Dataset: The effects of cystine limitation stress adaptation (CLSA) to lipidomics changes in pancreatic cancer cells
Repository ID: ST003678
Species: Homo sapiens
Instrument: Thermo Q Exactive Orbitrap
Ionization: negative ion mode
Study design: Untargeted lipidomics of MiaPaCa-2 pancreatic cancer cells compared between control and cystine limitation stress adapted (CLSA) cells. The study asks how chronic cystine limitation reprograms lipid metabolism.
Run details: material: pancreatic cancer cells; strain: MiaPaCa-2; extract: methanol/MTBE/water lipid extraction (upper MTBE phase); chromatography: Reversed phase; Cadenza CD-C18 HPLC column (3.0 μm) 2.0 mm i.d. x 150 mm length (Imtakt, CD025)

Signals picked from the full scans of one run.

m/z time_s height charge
419.193 638 7.7e5 1
245.103 641 9.3e5 -
248.961 641 7.5e5 -
281.249 647 1.3e6 1
327.254 647 7.0e5 1
190.929 663 9.1e5 -
231.932 664 2.6e6 -
403.307 688 1.8e6 1
158.976 710 2.1e6 -
259.119 710 8.1e5 1
403.307 713 1.6e7 1
393.278 713 4.3e6 1
420.297 713 3.9e6 1
173.046 713 3.1e6 1
145.052 713 2.9e6 1
723.599 713 1.3e6 -
215.093 713 9.4e5 -
245.103 713 8.9e5 1
231.088 713 8.7e5 1
157.051 713 8.5e5 1
289.129 713 7.3e5 -
143.072 713 6.5e5 -
231.932 717 9.2e5 -
465.305 749 4.5e6 1
492.346 783 4.6e6 1
283.264 813 8.4e6 1
329.270 813 5.1e6 1
158.976 813 2.7e6 1
173.046 813 2.4e6 1
383.190 813 2.2e6 -
231.932 813 1.3e6 -
273.098 813 1.3e6 1
248.961 813 9.1e5 -
245.103 813 8.0e5 -
231.088 816 9.2e5 -
231.932 832 2.9e6 -
235.926 832 1.9e6 -
249.978 832 1.0e6 -
780.508 844 1.1e6 1
806.524 846 6.3e5 1
